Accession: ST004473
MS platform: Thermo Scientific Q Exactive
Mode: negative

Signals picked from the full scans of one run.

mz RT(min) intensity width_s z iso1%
187.061 2.69 1.2e6 10 - -
139.040 2.69 9.1e5 8 - -
151.040 2.69 7.5e5 6 - -
155.108 2.69 7.1e5 7 - -
143.035 2.69 5.5e5 8 - -
195.103 2.69 1.3e6 9 - -
137.061 2.69 1.2e6 9 - -
299.027 2.69 1.2e6 3 - -
146.025 2.69 6.1e5 1 - -
487.291 2.69 5.1e5 2 - -
203.093 2.70 1.5e6 6 - -
136.892 2.70 1.1e6 2 - -
417.251 2.70 9.6e5 6 - -
369.265 2.70 7.2e5 6 - -
391.198 2.70 5.6e5 4 - -
187.134 2.70 4.2e5 5 - -
261.098 2.71 1.4e6 6 - -
289.085 2.71 1.3e6 3 - -
171.066 2.71 1.3e6 7 - -
127.077 2.71 1.2e6 6 - -
245.140 2.71 1.0e6 9 - -
319.177 2.71 6.4e5 4 - -
325.106 2.71 6.3e5 4 - -
355.249 2.71 5.3e5 3 - -
391.117 2.71 4.7e5 4 - -
322.115 2.71 4.2e5 4 - -
407.148 2.72 1.7e6 3 - -
349.106 2.72 1.6e6 4 - -
421.164 2.72 1.5e6 3 - -
277.085 2.72 1.4e6 3 - -
259.155 2.72 1.3e6 7 - -
261.134 2.72 1.3e6 6 - -
377.137 2.72 1.3e6 3 - -
391.152 2.72 1.2e6 3 - -
395.184 2.72 1.2e6 3 - -
467.206 2.72 1.2e6 3 - -
465.190 2.72 1.1e6 3 - -
333.111 2.72 1.1e6 3 - -
410.201 2.72 1.0e6 4 - -
305.080 2.72 1.0e6 4 - -
397.164 2.72 9.8e5 2 - -
347.127 2.72 9.7e5 3 - -
263.069 2.72 9.6e5 3 - -
305.117 2.72 9.5e5 3 - -
449.195 2.72 9.4e5 3 - -
435.179 2.72 9.0e5 3 - -
425.159 2.72 8.9e5 3 - -
367.117 2.72 8.8e5 4 - -
335.091 2.72 8.5e5 4 - -
319.096 2.72 8.0e5 4 - -
317.197 2.72 7.9e5 8 - -
479.205 2.72 7.8e5 3 - -
437.195 2.72 7.7e5 3 - -
337.123 2.72 7.7e5 2 - -
439.284 2.72 7.7e5 3 - -
411.161 2.72 7.5e5 3 - -
449.174 2.72 7.3e5 4 - -
405.167 2.72 7.1e5 2 - -
423.143 2.72 7.1e5 4 - -
323.163 2.72 7.0e5 2 - -
453.227 2.72 6.9e5 3 - -
353.014 2.72 6.7e5 2 - -
421.199 2.72 6.6e5 2 - -
283.096 2.72 6.3e5 3 - -
409.200 2.72 6.2e5 3 - -
580.362 2.72 6.2e5 2 - -
303.101 2.72 6.2e5 2 - -
395.165 2.72 6.1e5 3 - -
405.132 2.72 5.9e5 3 - -
379.188 2.72 5.9e5 2 - -
375.121 2.72 5.8e5 3 - -
419.148 2.72 5.7e5 2 - -
439.211 2.72 5.6e5 2 - -
291.065 2.72 5.5e5 4 - -
397.200 2.72 5.4e5 2 - -
263.106 2.72 5.2e5 3 - -
463.175 2.72 5.2e5 3 - -
381.205 2.72 5.1e5 1 - -
397.260 2.72 5.1e5 5 - -
435.215 2.72 4.9e5 2 - -
477.189 2.72 4.6e5 2 - -
265.122 2.72 4.5e5 3 - -
377.101 2.72 4.5e5 2 - -
159.066 2.72 1.7e6 8 - -
293.117 2.72 1.6e6 3 - -
291.101 2.72 1.5e6 3 - -
451.211 2.72 1.4e6 3 - -
379.117 2.72 1.3e6 4 - -
363.158 2.72 1.2e6 3 - -
351.158 2.72 1.2e6 3 - -
297.111 2.72 1.1e6 2 - -
339.122 2.72 9.3e5 3 - -
381.169 2.72 8.5e5 3 - -
465.226 2.72 8.5e5 3 - -
337.216 2.72 8.3e5 3 - -
281.080 2.72 8.1e5 4 - -
323.108 2.72 7.8e5 3 - -
451.174 2.72 7.8e5 4 - -
325.143 2.72 7.4e5 2 - -
453.191 2.72 7.1e5 3 - -
335.163 2.72 6.7e5 3 - -
311.108 2.72 5.8e5 3 - -
377.173 2.72 5.8e5 3 - -
507.236 2.72 5.2e5 3 - -
433.163 2.72 4.8e5 2 - -
253.067 2.72 4.8e5 3 - -
493.221 2.72 4.8e5 3 - -
279.082 2.72 4.7e5 2 - -
369.132 2.72 4.5e5 3 - -
383.148 2.72 4.4e5 2 - -
249.054 2.72 4.2e5 3 - -
483.201 2.72 4.2e5 3 - -
143.071 2.73 1.7e6 34 - -
237.054 2.73 1.7e6 3 - -
251.069 2.73 1.5e6 4 - -
379.153 2.73 1.3e6 4 - -
281.116 2.73 1.1e6 3 - -
295.132 2.73 1.0e6 3 - -
381.133 2.73 8.8e5 4 - -
237.090 2.73 7.3e5 3 - -
279.064 2.73 7.2e5 4 - -
281.097 2.73 6.5e5 3 - -
347.091 2.73 4.8e5 2 - -
341.138 2.73 1.1e6 3 - -
395.148 2.73 1.0e6 4 - -
367.153 2.73 1.0e6 4 - -
355.153 2.73 9.5e5 2 - -
265.085 2.73 8.8e5 4 - -
339.158 2.73 8.4e5 3 - -
481.221 2.73 7.5e5 3 - -
435.143 2.73 7.1e5 3 - -
309.075 2.73 6.8e5 3 - -
469.222 2.73 6.3e5 3 - -
439.175 2.73 6.2e5 3 - -
620.337 2.73 5.6e5 3 - -
523.232 2.73 5.5e5 2 - -
425.177 2.73 5.3e5 3 - -
321.075 2.73 5.2e5 4 - -
279.137 2.73 5.1e5 2 - -
413.195 2.73 4.3e5 2 - -
267.064 2.73 3.6e5 3 - -
516.290 2.73 3.4e5 2 - -
556.318 2.74 1.7e6 6 - -
323.091 2.74 1.6e6 5 - -
423.180 2.74 1.6e6 4 - -
411.180 2.74 1.1e6 4 - -
476.279 2.74 9.9e5 5 - -
427.171 2.74 9.3e5 4 - -
437.159 2.74 8.7e5 4 - -
571.290 2.74 7.7e5 4 - -
496.268 2.74 7.5e5 4 - -
353.174 2.74 7.0e5 3 - -
568.268 2.74 6.1e5 2 - -
145.051 2.74 6.0e5 29 - -
239.051 2.74 5.1e5 3 - -
632.302 2.74 4.8e5 3 - -
933.534 2.74 4.6e5 3 - -
495.201 2.74 4.5e5 2 - -
425.195 2.74 4.4e5 3 - -
253.085 2.74 4.3e5 5 - -
231.124 2.74 4.1e5 19 - -
195.043 2.74 3.6e5 4 - -
321.184 2.74 3.3e5 2 - -
533.302 2.74 1.4e6 6 - -
273.171 2.74 1.2e6 5 - -
478.295 2.74 6.7e5 4 - -
582.309 2.74 4.9e5 2 - -
311.127 2.74 3.1e5 4 - -
172.041 2.75 4.3e5 3 - -
557.303 2.75 6.6e5 5 - -
817.536 2.75 6.1e5 27 - -
604.318 2.75 4.7e5 5 - -
931.518 2.75 2.8e5 2 - -
840.532 2.76 8.9e5 27 1 48
557.322 2.76 5.3e5 5 - -
508.341 2.76 4.3e5 4 - -
192.067 2.76 4.0e5 18 - -
544.318 2.76 3.6e5 5 - -
135.895 2.76 3.6e5 6 - -
606.314 2.76 2.9e5 2 - -
504.310 2.76 2.7e5 2 - -
315.210 2.76 2.9e5 8 - -
127.944 2.77 5.8e5 16 - -
408.988 2.77 4.4e5 15 - -
304.237 2.77 2.7e5 14 - -
293.207 2.77 2.5e5 5 - -
162.843 2.77 6.0e5 10 - -
282.252 2.78 2.8e5 11 - -
123.949 2.78 1.7e6 18 - -
125.946 2.78 1.6e6 19 - -
356.983 2.78 1.4e6 21 - -
319.241 2.78 1.3e6 9 1 21
305.977 2.78 6.4e5 20 - -
327.486 2.78 5.7e5 20 - -
437.486 2.78 3.6e5 12 - -
276.480 2.78 2.6e5 10 - -
74.940 2.79 9.8e5 23 - -
409.987 2.79 8.8e5 17 - -
108.920 2.79 8.7e5 21 - -
164.840 2.79 5.8e5 8 - -
91.967 2.79 5.7e5 18 - -
291.210 2.79 5.7e5 7 - -
382.486 2.79 5.0e5 15 - -
461.991 2.79 4.0e5 16 - -
302.982 2.79 3.9e5 9 - -
435.489 2.79 3.3e5 13 - -
127.017 2.79 3.2e5 21 - -
195.030 2.79 2.9e5 8 - -
146.967 2.79 2.8e5 18 - -
275.481 2.79 2.7e5 12 - -
248.980 2.80 1.6e6 23 - -
328.485 2.80 1.2e6 20 - -
246.982 2.80 1.0e6 22 - -
106.923 2.80 8.4e5 21 - -
299.986 2.80 8.3e5 22 - -
199.970 2.80 6.9e5 23 - -
357.982 2.80 6.4e5 20 - -
411.984 2.80 4.7e5 17 - -
436.488 2.80 4.3e5 12 - -
384.483 2.80 4.0e5 16 - -
488.493 2.80 3.5e5 15 - -
110.917 2.80 3.2e5 17 - -
462.990 2.80 1.1e6 22 - -
460.993 2.80 8.0e5 24 - -
331.480 2.80 6.1e5 16 - -
489.491 2.80 4.1e5 12 - -
517.990 2.80 3.8e5 20 - -
358.980 2.81 5.3e5 21 - -
515.993 2.81 4.2e5 20 - -
329.483 2.81 1.3e6 21 - -
354.986 2.81 1.2e6 21 - -
464.987 2.81 8.8e5 21 1 26
407.990 2.81 5.9e5 16 - -
381.488 2.81 3.6e5 12 - -
352.989 2.81 3.1e5 15 - -
458.996 2.81 2.3e5 18 - -
596.496 2.81 2.3e5 17 - -
434.491 2.81 2.2e5 11 - -
332.479 2.82 3.3e5 16 - -
330.482 2.82 1.0e6 16 - -
250.977 2.82 1.0e6 22 - -
383.485 2.82 4.8e5 16 - -
252.974 2.82 3.3e5 20 - -
597.495 2.82 2.8e5 11 - -
623.997 2.82 2.6e5 15 - -
303.980 2.83 1.4e6 23 - -
355.985 2.83 9.9e5 20 - -
490.490 2.83 3.5e5 18 - -
280.237 2.83 2.9e5 20 - -
463.988 2.84 4.8e5 16 - -
838.007 2.84 2.7e5 12 - -
199.134 2.85 2.4e5 11 - -
353.988 2.86 4.0e5 16 - -
159.030 2.87 3.4e5 23 - -
297.099 2.87 2.8e5 13 - -
208.065 2.88 3.5e5 29 - -
792.533 2.89 5.4e5 28 - -
410.985 2.89 2.9e5 17 - -
464.302 2.91 5.2e5 16 1 32
818.530 2.92 4.7e5 28 - -
218.104 2.94 1.8e6 20 1 10
816.533 2.94 1.2e6 28 - -
189.041 2.94 7.3e5 23 - -
254.080 2.94 3.5e5 15 - -
158.082 2.94 3.0e5 26 - -
277.129 2.94 2.7e5 25 - -
201.041 2.94 2.4e5 16 - -
99.009 2.94 2.2e5 23 - -
794.530 2.95 2.6e5 20 - -
101.024 2.95 1.1e6 41 - -
131.071 2.95 2.6e5 29 - -
117.056 2.96 3.2e5 46 - -
146.867 2.96 2.7e5 17 - -
103.040 2.98 4.8e5 31 - -
116.973 2.99 7.5e5 44 - -
793.536 3.03 2.7e5 26 - -
77.015 3.03 2.4e5 23 - -
144.870 3.03 2.5e5 20 - -
200.932 3.03 2.5e5 43 - -
88.004 3.03 2.5e5 34 - -
121.031 3.03 2.4e5 20 - -
92.035 3.04 4.4e5 25 - -
108.029 3.04 2.6e5 22 - -
219.088 3.05 3.6e5 30 - -
123.048 3.06 4.4e5 21 - -
118.970 3.06 2.8e5 40 - -
96.922 3.07 7.6e5 51 - -
198.954 3.07 2.7e5 26 - -
159.086 3.07 2.7e5 25 - -
105.038 3.08 3.4e5 27 - -
128.035 3.08 3.1e5 34 - -
122.033 3.08 2.4e5 77 - -
167.066 3.09 2.6e5 38 - -
210.932 3.10 2.1e5 28 - -
840.577 3.13 3.7e5 28 - -
844.566 3.13 3.4e5 28 - -
864.576 3.15 2.3e5 27 - -
208.935 3.16 5.3e5 29 - -
134.047 3.17 2.7e5 46 - -
130.087 3.20 1.5e6 47 - -
116.072 3.20 8.7e5 42 1 6
159.066 3.22 3.2e5 13 - -
94.981 3.22 4.6e5 14 - -
119.017 3.22 3.3e5 31 - -
120.038 3.22 2.3e5 49 - -
175.025 3.23 2.5e5 21 - -
179.038 3.24 3.6e5 45 - -
138.020 3.24 2.8e5 77 - -
256.978 3.32 3.1e5 14 - -
71.014 3.39 1.7e6 30 - -
87.045 3.46 3.3e5 120 - -
106.041 3.50 3.4e5 1 - -
281.249 3.69 1.7e6 12 1 20
144.046 3.69 1.5e6 23 - -
83.025 3.69 2.3e5 10 - -
279.233 3.70 1.5e6 9 1 19
297.153 3.70 4.4e5 24 - -
396.349 3.70 2.4e5 22 - -
248.080 3.71 8.7e5 10 2 31
130.066 3.71 2.3e5 21 - -
311.169 3.71 8.8e5 23 - -
126.905 3.71 3.3e5 28 - -
265.148 3.72 3.7e5 24 1 14
395.275 3.72 2.3e5 20 1 29
319.241 3.72 4.0e5 13 1 20
135.045 3.73 8.7e5 26 1 10
325.185 3.73 7.7e5 23 - -
269.249 3.73 4.4e5 11 1 19
367.244 3.73 3.6e5 21 - -
372.304 3.73 2.4e5 23 - -
393.278 3.75 7.7e5 20 - -
339.200 3.75 5.3e5 22 1 22
323.091 3.75 2.3e5 17 - -
253.218 3.76 7.1e5 11 - -
291.210 3.76 2.5e5 11 1 17
106.041 3.76 2.2e5 1 - -
98.949 3.80 7.4e5 7 - -
241.218 3.81 6.2e5 10 1 17
116.004 3.81 3.3e5 53 - -
227.202 3.82 9.8e5 10 1 14
255.197 3.83 4.7e5 13 - -
208.986 3.83 2.8e5 20 - -
118.001 3.84 2.4e5 52 - -
245.067 3.86 2.9e5 19 - -
106.041 3.87 3.1e5 2 - -
223.997 3.88 5.0e5 11 - -
293.176 3.88 9.8e5 8 1 20
229.145 3.88 5.6e5 14 1 14
329.153 3.88 3.5e5 8 1 21
297.244 3.88 2.6e5 11 1 21
199.170 3.91 9.4e5 7 1 13
277.130 3.91 3.5e5 18 1 14
253.085 3.91 3.2e5 14 - -
171.030 3.91 2.5e5 12 - -
289.130 3.91 8.5e5 9 1 15
215.056 3.91 3.4e5 13 - -
185.155 3.92 2.2e5 7 - -
269.213 3.92 5.0e5 9 1 18
250.001 3.93 2.3e5 9 - -
243.160 3.94 3.5e5 9 1 17
117.019 3.95 1.5e6 11 1 6
161.009 3.95 9.8e5 9 - -
171.139 3.95 7.6e5 7 1 11
159.030 3.95 4.4e5 11 - -
299.078 3.95 3.6e5 8 1 15
309.111 3.95 2.8e5 9 - -
172.041 3.95 2.6e5 13 - -
244.138 3.95 2.4e5 7 - -
217.108 3.96 5.0e5 8 - -
299.259 3.96 2.6e5 7 - -
241.181 3.97 2.6e5 7 - -
274.138 3.97 2.3e5 8 - -
148.040 3.98 5.4e5 19 - -
273.135 3.99 1.7e6 8 - -
227.165 3.99 1.4e6 5 1 14
177.041 3.99 5.5e5 8 - -
275.150 3.99 3.0e5 7 - -
315.109 3.99 2.3e5 8 - -
255.088 3.99 1.3e6 8 - -
512.269 3.99 5.9e5 4 - -
179.035 3.99 5.0e5 6 - -
163.077 3.99 4.0e5 5 - -
422.163 3.99 3.7e5 4 - -
283.192 3.99 3.2e5 6 - -
311.127 3.99 2.7e5 8 - -
299.114 4.00 3.3e5 11 - -
143.108 4.00 1.7e6 5 1 9
113.061 4.00 5.5e5 7 - -
149.061 4.00 4.0e5 5 - -
555.273 4.00 3.9e5 4 1 36
243.088 4.00 3.8e5 14 - -
189.041 4.00 3.7e5 17 - -
201.041 4.00 3.7e5 7 - -
313.130 4.00 3.1e5 8 - -
271.228 4.00 3.1e5 5 - -
299.187 4.01 1.4e6 4 1 20
265.075 4.01 1.0e6 4 - -
507.273 4.01 1.0e6 4 1 30
253.145 4.01 6.2e5 5 1 16
241.012 4.01 4.9e5 6 - -
